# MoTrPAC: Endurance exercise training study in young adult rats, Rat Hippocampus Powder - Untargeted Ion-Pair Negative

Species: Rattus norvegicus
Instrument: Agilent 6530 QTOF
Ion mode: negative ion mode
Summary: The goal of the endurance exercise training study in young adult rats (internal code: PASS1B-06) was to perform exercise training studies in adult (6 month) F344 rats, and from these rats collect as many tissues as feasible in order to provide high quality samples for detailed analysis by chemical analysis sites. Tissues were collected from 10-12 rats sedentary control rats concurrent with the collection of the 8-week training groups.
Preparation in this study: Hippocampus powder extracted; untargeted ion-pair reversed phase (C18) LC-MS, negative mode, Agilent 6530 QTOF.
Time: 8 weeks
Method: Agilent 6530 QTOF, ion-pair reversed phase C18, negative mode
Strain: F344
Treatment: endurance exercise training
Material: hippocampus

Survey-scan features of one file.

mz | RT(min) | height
399.323 | 11.92 | 7.0e3
402.297 | 11.92 | 6.4e3
473.218 | 13.47 | 1.1e4
558.328 | 13.47 | 6.2e3
537.343 | 13.73 | 5.8e3
982.991 | 13.75 | 4.1e5
980.017 | 13.75 | 3.9e5
1041.040 | 13.75 | 6.5e3
1062.021 | 13.75 | 5.8e3
542.334 | 13.77 | 3.2e5
539.359 | 13.77 | 2.6e5
61.989 | 13.77 | 1.2e5
1019.703 | 13.77 | 1.6e4
141.017 | 13.77 | 4.4e3
146.966 | 13.78 | 1.1e4
515.314 | 13.78 | 5.9e3
621.362 | 13.78 | 4.7e3
838.543 | 13.78 | 4.6e3
59.015 | 13.90 | 5.5e3
826.787 | 14.07 | 4.5e3
1081.718 | 14.10 | 4.3e3
982.970 | 14.25 | 2.2e4
654.404 | 14.25 | 7.6e3
326.187 | 14.30 | 8.5e3
470.251 | 14.31 | 1.4e4
979.996 | 14.35 | 2.4e4
265.142 | 14.36 | 1.5e4
529.341 | 14.36 | 7.6e3
471.253 | 14.36 | 4.7e3
552.072 | 14.41 | 4.7e3
297.147 | 14.45 | 2.7e4
561.346 | 14.45 | 1.2e4
382.123 | 14.45 | 7.1e3
467.099 | 14.45 | 4.5e3
637.050 | 14.45 | 4.4e3
983.979 | 14.48 | 5.1e3
572.300 | 14.55 | 4.8e3
146.964 | 14.60 | 1.1e4
481.295 | 14.60 | 7.5e3
481.115 | 14.61 | 7.0e3
821.024 | 14.61 | 4.8e3
311.163 | 14.63 | 8.3e4
311.169 | 14.65 | 7.4e4
575.373 | 14.65 | 2.7e4
396.146 | 14.65 | 1.3e4
389.309 | 14.65 | 4.9e3
393.170 | 14.65 | 4.5e3
575.363 | 14.66 | 3.1e4
421.225 | 14.66 | 2.1e4
481.123 | 14.66 | 7.8e3
566.093 | 14.66 | 6.6e3
980.016 | 14.70 | 2.3e4
643.289 | 14.71 | 1.7e4
481.258 | 14.71 | 5.5e3
809.600 | 14.71 | 5.0e3
874.220 | 14.73 | 8.9e3
959.197 | 14.73 | 6.9e3
953.448 | 14.73 | 4.8e3
619.290 | 14.75 | 2.7e5
704.267 | 14.75 | 3.9e4
701.292 | 14.75 | 2.0e4
982.991 | 14.75 | 1.7e4
789.244 | 14.75 | 1.4e4
783.295 | 14.75 | 5.0e3
786.269 | 14.75 | 4.6e3
568.269 | 14.76 | 8.3e4
653.246 | 14.76 | 1.7e4
675.228 | 14.76 | 7.6e3
590.250 | 14.76 | 6.5e3
1188.564 | 14.76 | 4.5e3
760.205 | 14.76 | 4.3e3
556.280 | 14.78 | 8.6e3
589.346 | 14.83 | 2.2e4
979.943 | 14.83 | 2.1e4
808.538 | 14.83 | 7.0e3
532.237 | 14.83 | 6.0e3
293.158 | 14.83 | 5.6e3
407.157 | 14.83 | 5.1e3
606.280 | 14.85 | 1.4e4
124.975 | 14.85 | 7.2e3
658.369 | 14.85 | 4.8e3
571.289 | 14.86 | 5.5e3
410.132 | 14.88 | 1.2e4
868.453 | 14.88 | 5.2e3
495.103 | 14.90 | 6.1e3
578.290 | 14.90 | 4.6e3
580.074 | 14.90 | 4.4e3
972.299 | 14.91 | 1.1e4
524.240 | 14.93 | 1.1e5
609.211 | 14.93 | 2.0e4
694.182 | 14.93 | 9.3e3
779.153 | 14.93 | 7.4e3
850.406 | 14.93 | 6.7e3
1049.483 | 14.93 | 5.7e3
864.123 | 14.93 | 4.6e3
59.010 | 14.93 | 4.5e3
629.274 | 14.95 | 2.8e4
626.300 | 14.95 | 2.0e4
483.237 | 14.95 | 1.1e4
606.236 | 14.95 | 1.1e4
597.260 | 14.95 | 5.7e3
606.276 | 14.96 | 2.1e4
982.918 | 14.96 | 1.8e4
1052.257 | 14.96 | 5.0e3
719.420 | 15.01 | 8.3e3
594.267 | 15.03 | 8.5e3
509.289 | 15.05 | 4.5e4
339.200 | 15.05 | 3.0e4
603.403 | 15.05 | 7.8e3
581.321 | 15.05 | 5.9e3
578.346 | 15.05 | 4.9e3
679.246 | 15.05 | 4.3e3
597.305 | 15.06 | 2.4e4
124.984 | 15.06 | 7.1e3
808.599 | 15.06 | 4.9e3
483.273 | 15.08 | 1.5e4
682.282 | 15.08 | 4.6e3
405.261 | 15.08 | 4.6e3
61.989 | 15.10 | 6.4e4
695.312 | 15.10 | 4.3e4
698.287 | 15.10 | 4.0e4
554.304 | 15.15 | 6.6e4
526.295 | 15.21 | 5.6e3
924.371 | 15.21 | 4.7e3
524.319 | 15.23 | 1.2e4
546.303 | 15.23 | 6.9e3
563.272 | 15.23 | 5.0e3
583.337 | 15.25 | 8.1e4
581.365 | 15.25 | 2.0e4
668.314 | 15.25 | 1.1e4
544.328 | 15.25 | 1.0e4
255.233 | 15.25 | 9.8e3
838.268 | 15.25 | 8.1e3
753.291 | 15.25 | 7.4e3
665.340 | 15.25 | 5.8e3
687.384 | 15.25 | 5.3e3
1104.683 | 15.25 | 4.7e3
1004.336 | 15.26 | 7.8e3
662.365 | 15.26 | 7.2e3
452.278 | 15.28 | 2.5e4
528.310 | 15.28 | 1.2e4
537.256 | 15.28 | 4.5e3
947.609 | 15.30 | 7.8e3
554.347 | 15.31 | 2.7e5
557.321 | 15.31 | 2.6e5
1052.653 | 15.31 | 4.4e4
146.966 | 15.31 | 2.8e4
636.349 | 15.31 | 2.4e4
642.298 | 15.31 | 2.3e4
1049.677 | 15.31 | 1.7e4
1137.630 | 15.31 | 1.6e4
437.291 | 15.31 | 1.4e4
1134.656 | 15.31 | 6.0e3
59.015 | 15.31 | 6.0e3
722.534 | 15.31 | 5.0e3
718.353 | 15.31 | 4.9e3
721.327 | 15.31 | 4.8e3
639.324 | 15.33 | 2.0e4
982.991 | 15.33 | 1.7e4
480.309 | 15.33 | 6.2e3
812.254 | 15.35 | 1.3e4
727.276 | 15.35 | 1.0e4
897.230 | 15.35 | 9.5e3
1030.352 | 15.35 | 7.0e3
281.249 | 15.35 | 5.9e3
982.208 | 15.35 | 5.5e3
550.334 | 15.36 | 8.8e3
973.625 | 15.38 | 6.9e3
572.317 | 15.38 | 5.1e3
478.294 | 15.40 | 3.9e4
563.271 | 15.40 | 9.2e3
560.301 | 15.40 | 4.5e3
580.362 | 15.41 | 1.1e5
1078.668 | 15.41 | 1.5e4
662.365 | 15.41 | 1.0e4
1163.647 | 15.41 | 6.9e3
999.640 | 15.41 | 4.7e3
583.337 | 15.43 | 1.2e5
668.315 | 15.43 | 1.6e4
1104.683 | 15.43 | 9.8e3
665.341 | 15.43 | 9.5e3
1189.663 | 15.43 | 4.5e3
838.269 | 15.45 | 1.0e4
753.292 | 15.45 | 8.6e3
848.581 | 15.46 | 1.3e4
822.568 | 15.46 | 7.9e3
923.247 | 15.46 | 7.0e3
1008.225 | 15.46 | 5.5e3
1093.201 | 15.46 | 4.6e3
327.233 | 15.48 | 4.7e4
412.211 | 15.48 | 1.5e4
409.236 | 15.48 | 1.2e4
677.456 | 15.48 | 5.7e3
599.321 | 15.50 | 4.4e4
640.347 | 15.51 | 8.1e3
684.299 | 15.51 | 8.0e3
521.262 | 15.53 | 5.1e3
436.284 | 15.55 | 1.5e4
653.456 | 15.55 | 6.4e3
824.582 | 15.56 | 1.6e4
470.214 | 15.56 | 1.2e4
798.566 | 15.56 | 1.1e4
552.217 | 15.56 | 4.8e3
303.234 | 15.58 | 4.5e5
629.456 | 15.58 | 1.3e5
607.474 | 15.58 | 7.1e4
388.211 | 15.58 | 7.0e4
473.283 | 15.58 | 4.8e4
385.236 | 15.58 | 3.5e4
714.433 | 15.58 | 1.7e4
955.677 | 15.58 | 1.4e4
711.459 | 15.58 | 1.2e4
467.240 | 15.58 | 9.6e3
473.189 | 15.58 | 7.4e3
524.300 | 15.60 | 1.5e4
737.488 | 15.61 | 6.7e3
788.521 | 15.63 | 7.1e3
462.299 | 15.65 | 1.2e5
547.277 | 15.65 | 3.2e4
717.232 | 15.65 | 1.3e4
802.209 | 15.65 | 9.4e3
972.164 | 15.65 | 7.6e3
601.418 | 15.65 | 7.3e3
925.604 | 15.65 | 5.8e3
632.255 | 15.66 | 1.6e4
544.301 | 15.66 | 9.8e3
887.187 | 15.66 | 7.6e3
1057.142 | 15.66 | 5.4e3
947.586 | 15.66 | 4.5e3
567.341 | 15.73 | 4.8e3
543.342 | 15.76 | 5.1e3
480.310 | 15.76 | 5.0e3
582.377 | 15.78 | 9.8e3
59.015 | 15.84 | 5.4e3
329.249 | 15.84 | 4.5e3
569.358 | 15.88 | 4.7e3
1166.696 | 15.89 | 5.2e3
650.264 | 15.94 | 8.2e3
480.310 | 15.96 | 4.7e4
565.287 | 15.96 | 1.4e4
735.241 | 15.96 | 5.7e3
820.219 | 15.96 | 5.0e3
562.314 | 15.96 | 4.3e3
1003.672 | 15.98 | 4.3e3
585.352 | 16.01 | 1.3e5
582.378 | 16.01 | 9.1e4
670.330 | 16.01 | 2.0e4
925.262 | 16.01 | 1.3e4
755.307 | 16.01 | 1.2e4
1010.240 | 16.01 | 9.5e3
1108.715 | 16.01 | 8.7e3
840.285 | 16.03 | 1.7e4
667.355 | 16.03 | 9.7e3
1095.217 | 16.03 | 7.7e3
664.381 | 16.03 | 7.7e3
1180.194 | 16.03 | 6.6e3
1193.694 | 16.03 | 5.4e3
778.596 | 16.04 | 2.4e4
422.214 | 16.04 | 7.3e3
419.240 | 16.04 | 6.9e3
615.459 | 16.04 | 6.0e3
860.600 | 16.04 | 4.3e3
255.233 | 16.06 | 1.6e5
511.473 | 16.06 | 3.3e4
533.455 | 16.06 | 2.6e4
337.236 | 16.06 | 2.0e4
340.211 | 16.06 | 1.9e4
926.266 | 16.06 | 4.7e3
608.393 | 16.09 | 4.5e3
611.368 | 16.11 | 9.0e3
559.471 | 16.16 | 7.3e3
537.489 | 16.16 | 6.7e3
804.614 | 16.16 | 5.7e3
366.226 | 16.18 | 2.2e4
331.265 | 16.18 | 1.9e4
635.502 | 16.18 | 6.7e3
445.255 | 16.18 | 5.3e3
416.242 | 16.18 | 4.4e3
281.249 | 16.19 | 1.3e5
563.504 | 16.19 | 2.0e4
363.252 | 16.19 | 1.9e4
585.486 | 16.19 | 1.8e4
448.229 | 16.19 | 6.8e3
1081.719 | 16.23 | 6.1e3
464.315 | 16.28 | 2.1e4
634.270 | 16.28 | 4.5e3
549.292 | 16.29 | 6.7e3
470.261 | 16.44 | 6.5e3
1062.020 | 16.53 | 1.2e4
978.595 | 16.54 | 2.2e4
915.598 | 16.54 | 1.3e4
1073.009 | 16.54 | 6.4e3
793.537 | 16.91 | 8.6e3
729.645 | 16.93 | 5.8e3
674.496 | 17.01 | 7.5e3
532.248 | 17.01 | 5.3e3
283.265 | 17.03 | 2.9e5
567.537 | 17.03 | 5.3e4
365.268 | 17.03 | 5.1e4
589.518 | 17.03 | 4.9e4
368.242 | 17.03 | 4.4e4
951.897 | 17.03 | 2.8e4
450.245 | 17.03 | 1.5e4
447.271 | 17.03 | 1.2e4
671.522 | 17.03 | 1.2e4
453.220 | 17.03 | 6.0e3
649.527 | 17.03 | 4.8e3
916.473 | 17.09 | 1.9e4
309.281 | 17.14 | 1.0e4
1084.033 | 17.18 | 1.5e4
1095.024 | 17.18 | 6.1e3
1063.028 | 17.19 | 5.1e4
1074.019 | 17.19 | 2.2e4
1116.510 | 17.19 | 1.0e4
1117.509 | 17.19 | 6.7e3
1158.999 | 17.19 | 4.6e3
446.331 | 17.23 | 5.0e3
794.543 | 17.26 | 5.2e3
793.559 | 17.29 | 7.8e3
793.537 | 17.38 | 9.4e3
